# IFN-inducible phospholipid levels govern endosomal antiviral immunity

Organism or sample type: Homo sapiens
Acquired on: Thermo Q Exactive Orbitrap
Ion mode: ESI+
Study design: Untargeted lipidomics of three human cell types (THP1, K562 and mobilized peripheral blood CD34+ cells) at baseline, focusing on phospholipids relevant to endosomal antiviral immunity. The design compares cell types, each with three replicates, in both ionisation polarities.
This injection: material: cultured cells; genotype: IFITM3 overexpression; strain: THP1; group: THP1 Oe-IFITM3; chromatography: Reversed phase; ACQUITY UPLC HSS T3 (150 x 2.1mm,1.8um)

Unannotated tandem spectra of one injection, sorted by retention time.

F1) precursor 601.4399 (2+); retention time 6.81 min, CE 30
strong (>30%): 89.0604 133.0861
medium (5-30%): 87.0450 105.4615 115.5680 137.6924 155.4615 171.2415 203.5667 227.8731 258.7035 284.9817 371.6399 377.7554 438.8707 524.3820

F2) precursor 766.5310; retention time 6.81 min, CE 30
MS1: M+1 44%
strong (>30%): 71.0864 89.0602 92.0772 292.8632 346.9410 522.9875

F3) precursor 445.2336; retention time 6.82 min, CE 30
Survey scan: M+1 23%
strong (>30%): 59.0613
medium (5-30%): 50.4767 52.4892 54.1849 54.4561 59.1778 71.5933 78.6015 116.3447 137.9441 200.6498 201.6358 430.0888

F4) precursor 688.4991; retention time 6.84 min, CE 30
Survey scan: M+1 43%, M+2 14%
strong (>30%): 62.9308 89.0601 92.0742 92.0791 97.1017 125.0962 138.1038 189.1118 224.0539 227.1277 483.3702 525.5898

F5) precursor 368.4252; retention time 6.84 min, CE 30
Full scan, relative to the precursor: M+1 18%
strong (>30%): 129.0548 368.4236
medium (5-30%): 59.0613 71.0863 92.0767 101.0600 111.0448 182.9457 268.2621

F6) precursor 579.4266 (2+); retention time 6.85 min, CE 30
strong (>30%): 89.0602 92.0770 133.0860 136.9404 177.1118 1125.6826
medium (5-30%): 93.3806 107.8753 226.3788 543.4899 985.6329

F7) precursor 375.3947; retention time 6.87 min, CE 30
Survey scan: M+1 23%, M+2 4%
strong (>30%): 118.1230 258.2798
medium (5-30%): 63.9270 86.0783 92.0757 128.9533 199.7869 259.2838 261.8103 283.2636 284.2631 311.7441

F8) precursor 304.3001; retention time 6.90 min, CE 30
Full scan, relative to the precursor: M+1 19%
strong (>30%): 91.0547 304.2989
medium (5-30%): 80.9489 89.0147 92.0759 92.0812 102.0922

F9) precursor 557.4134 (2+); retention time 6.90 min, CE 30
strong (>30%): 89.0605 133.0859
medium (5-30%): 80.0554 85.1017 92.4534 95.6356 152.3610 180.7513 242.4970 566.0858

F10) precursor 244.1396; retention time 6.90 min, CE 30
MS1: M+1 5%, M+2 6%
strong (>30%): 98.9758 101.0090 119.0192 142.0352 160.0457 161.0657 179.0759
medium (5-30%): 57.9214 101.9504 104.9932 116.9861 117.9893 137.0299 139.0265 140.0020 144.0327 162.0428 177.9805 188.8262

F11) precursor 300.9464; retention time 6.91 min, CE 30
strong (>30%): 136.9401 240.2320
medium (5-30%): 50.0529 53.5910 53.6663 59.1812 59.6231 70.1385 74.5897 79.6352 88.3970 98.5389 124.7462

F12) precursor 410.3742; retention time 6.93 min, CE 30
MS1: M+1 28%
strong (>30%): 59.0613
medium (5-30%): 92.0765 108.1348 155.9630 230.7375

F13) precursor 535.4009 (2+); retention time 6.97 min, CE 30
strong (>30%): 89.0604 92.0764 102.1278 133.0861 151.0284 704.7537
medium (5-30%): 125.4298 410.6573 537.6326

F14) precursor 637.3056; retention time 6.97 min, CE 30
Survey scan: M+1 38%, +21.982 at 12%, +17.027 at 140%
strong (>30%): 57.0707 85.9544 89.0602 184.0730 208.1232 213.8156 249.8865 337.0260 442.4828 525.1799

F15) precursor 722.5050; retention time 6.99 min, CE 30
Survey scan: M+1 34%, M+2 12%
strong (>30%): 88.1129 89.0603 92.0792 131.8288 133.0861 142.0871 246.7335 276.7289 280.1900
medium (5-30%): 58.0138

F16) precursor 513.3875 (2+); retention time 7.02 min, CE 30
strong (>30%): 89.0604 92.0795 104.9932 133.0859 136.9409 177.1115 186.9949 215.0610 409.5205 584.6403
medium (5-30%): 75.9011 75.9766 108.2994 118.3021 182.6155 256.4182

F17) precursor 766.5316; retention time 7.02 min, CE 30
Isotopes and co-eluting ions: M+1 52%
strong (>30%): 76.9287 89.0601 92.0786 133.0854 682.2331

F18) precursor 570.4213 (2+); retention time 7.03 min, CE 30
strong (>30%): 89.0604 133.0860
medium (5-30%): 131.5455 146.3071 161.1160 185.0630 197.3709 200.6025 225.8286 227.5105 382.0534 985.2019

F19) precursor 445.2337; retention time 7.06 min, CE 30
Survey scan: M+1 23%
strong (>30%): 59.0613
medium (5-30%): 57.0769 153.1426 439.1028

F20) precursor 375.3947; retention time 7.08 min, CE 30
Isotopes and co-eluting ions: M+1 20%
strong (>30%): 118.1227 258.2795
medium (5-30%): 92.0752 196.8685 354.3816

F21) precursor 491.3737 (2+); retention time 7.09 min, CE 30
strong (>30%): 69.4075 74.4695 77.9614 80.0552 84.2447 89.0606 98.2570 100.1121 102.1281 103.6478 124.6341 134.4453 136.0853 144.0177 154.5040 164.4039 178.7708 191.3665 249.3604 298.1606 335.1980 337.5633 408.7854 472.6953 510.2469 563.9958 623.2011

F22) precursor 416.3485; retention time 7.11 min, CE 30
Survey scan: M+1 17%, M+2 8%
strong (>30%): 59.0614
medium (5-30%): 62.0413 71.0866 88.1127 92.0787 98.9166 413.3238

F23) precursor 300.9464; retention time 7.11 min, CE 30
strong (>30%): 136.9404 240.2316
medium (5-30%): 54.0309 57.9507 57.9883 59.0611 80.9482 84.0335 238.7530

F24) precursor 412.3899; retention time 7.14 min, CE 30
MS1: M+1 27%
strong (>30%): 59.0613
medium (5-30%): 92.0786
weak (<5%): 91.0083 128.9547 136.9402 244.0494

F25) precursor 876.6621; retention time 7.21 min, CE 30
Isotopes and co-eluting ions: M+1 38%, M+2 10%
strong (>30%): 66.9750 83.9780 89.0605 92.0760 92.0810 109.8847 133.0861 227.2387 269.2061 383.0981

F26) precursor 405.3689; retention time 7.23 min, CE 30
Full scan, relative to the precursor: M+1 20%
strong (>30%): 59.0613 89.0604
medium (5-30%): 50.9410 53.0717 92.0773 105.1011 139.9919 195.1216 245.8094 386.3239 386.3753

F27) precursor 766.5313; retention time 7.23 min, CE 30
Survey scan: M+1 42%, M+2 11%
strong (>30%): 89.0601 103.8586 133.0861 174.9198 420.1588 610.3018 614.7798 728.5774
medium (5-30%): 55.0777

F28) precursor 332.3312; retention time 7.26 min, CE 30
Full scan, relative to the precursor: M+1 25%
strong (>30%): 91.0548 92.0754 230.2470 240.2677 332.3296
medium (5-30%): 58.0660 71.0939 92.0801 268.2657

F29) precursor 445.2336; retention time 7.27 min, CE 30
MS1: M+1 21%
strong (>30%): 59.0613 92.0772
medium (5-30%): 105.9398 137.0601 160.1729 163.8975

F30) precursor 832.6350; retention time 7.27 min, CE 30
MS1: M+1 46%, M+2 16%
strong (>30%): 76.9453 89.0602 299.3079 358.7244 404.0668

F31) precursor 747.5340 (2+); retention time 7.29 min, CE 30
strong (>30%): 133.0859 135.6226 163.1522 169.2362 177.1133 192.4496 195.9973 243.9657 284.5175 297.1184 340.6310 433.4950 819.7602 913.0690 938.4175 1030.7668 1321.1469

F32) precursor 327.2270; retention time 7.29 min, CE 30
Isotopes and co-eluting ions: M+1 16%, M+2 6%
strong (>30%): 92.0775 177.8931 268.2634 281.1836
medium (5-30%): 59.0614 226.1089

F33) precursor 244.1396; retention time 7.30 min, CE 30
strong (>30%): 98.9758 101.0087 119.0194 142.0351 160.0453 161.0657 179.0763
medium (5-30%): 57.0708 62.9925 97.0960 101.9502 104.9927 116.9863 121.0165 134.9966 137.0295 161.0400 242.1896

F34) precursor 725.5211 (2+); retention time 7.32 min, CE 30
strong (>30%): 133.0861 177.1129 470.9427 742.6268
medium (5-30%): 116.5813 159.9911 174.3489 229.0583 230.0126 269.0592 309.9725 375.8680

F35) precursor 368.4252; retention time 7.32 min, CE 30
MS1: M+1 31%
strong (>30%): 368.4241
medium (5-30%): 59.0612 92.0758 93.8958 101.0598 102.1284 107.9668 111.0444 129.0550 137.8515 181.8545 242.7671

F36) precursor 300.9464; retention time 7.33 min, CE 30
strong (>30%): 136.9403 240.2324
medium (5-30%): 59.0612 222.2841

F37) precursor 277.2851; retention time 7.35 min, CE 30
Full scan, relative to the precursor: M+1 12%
strong (>30%): 57.0708 98.9758 116.9862 146.1540 149.0234 176.9828
medium (5-30%): 112.8954 125.9134 132.1383 134.9967 135.9563 150.0257 153.9676 158.9723 175.9851 176.0228 177.0177 177.0441 194.9936 195.9902

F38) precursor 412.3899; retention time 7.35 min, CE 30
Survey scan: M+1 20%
strong (>30%): 59.0613
medium (5-30%): 68.0147 92.0764 134.0885 186.9739 283.2799

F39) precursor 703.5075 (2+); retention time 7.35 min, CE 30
strong (>30%): 133.0859
medium (5-30%): 99.0891 100.4307 125.6400 129.5184 184.0728 202.5016 282.5215 325.7980 627.5778 733.5821 1027.3478 1234.8650

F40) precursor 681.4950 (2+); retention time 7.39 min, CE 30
strong (>30%): 98.6077 103.0914 105.2209 133.0862 177.1125 205.2915 222.7644 336.5067 363.7628 415.0937 423.2519 500.5383 828.9081

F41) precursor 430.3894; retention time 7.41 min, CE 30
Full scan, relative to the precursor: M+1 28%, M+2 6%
strong (>30%): 311.2940
medium (5-30%): 59.0613 89.0605 92.0770 104.9928 311.3265 312.2976 430.3903
weak (<5%): 60.9095 85.9713 253.9858

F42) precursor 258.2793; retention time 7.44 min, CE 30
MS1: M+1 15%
strong (>30%): 98.9758 116.9862 258.2790
medium (5-30%): 58.0661 134.9966 140.0021 153.9676 158.0124 158.9728 175.9852 176.0233 176.9830 177.0180 177.0434 194.9930 240.2687 256.2633
weak (<5%): 92.0778 114.9831 117.0230 135.0326 135.9575 159.0069 193.9950 195.0535

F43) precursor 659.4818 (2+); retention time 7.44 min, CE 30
strong (>30%): 92.0760 133.0857 177.1126
medium (5-30%): 91.9949 92.0808 111.9427 112.0279 156.5189 163.0827 268.2695 435.0394

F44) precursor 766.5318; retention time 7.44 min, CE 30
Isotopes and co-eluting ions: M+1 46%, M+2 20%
strong (>30%): 89.0600 92.0769 133.0861 184.0747 390.6826 427.3114 636.6160

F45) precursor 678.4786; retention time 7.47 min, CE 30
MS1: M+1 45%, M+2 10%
strong (>30%): 89.0602 133.0859 184.0730
medium (5-30%): 57.0709 60.0167 63.9870 436.9996 438.9096 587.1196 653.5395 662.5565

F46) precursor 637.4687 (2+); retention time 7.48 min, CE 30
strong (>30%): 89.0604 92.0772 133.0859 177.1124
medium (5-30%): 91.9806 102.0679 111.1166 123.2466 129.6805 146.0935 148.3498 221.2267 270.2404 385.8003 543.9470 570.6250 861.8010

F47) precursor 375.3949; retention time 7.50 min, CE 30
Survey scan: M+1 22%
strong (>30%): 118.1229 258.2796
medium (5-30%): 59.0615 63.9976 127.0777 179.9762 218.9325 232.7658 259.2816 336.9732

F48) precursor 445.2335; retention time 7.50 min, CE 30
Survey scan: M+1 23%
strong (>30%): 59.0612
medium (5-30%): 92.0773 231.0547 253.0563 269.9991

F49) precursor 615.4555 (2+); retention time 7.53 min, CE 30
strong (>30%): 89.0605 133.0858 177.1119
medium (5-30%): 92.0765 96.7370 100.1378 268.3666 294.9080 887.3976

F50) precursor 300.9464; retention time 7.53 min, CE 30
strong (>30%): 92.0794 136.9402 240.2310
medium (5-30%): 56.0499 90.9309 92.0742

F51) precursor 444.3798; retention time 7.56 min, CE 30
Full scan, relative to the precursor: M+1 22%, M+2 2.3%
strong (>30%): 59.0613
medium (5-30%): 92.0782
weak (<5%): 55.9098 60.0646 71.0863 79.8944 103.1315 122.0686 235.9148 408.9018
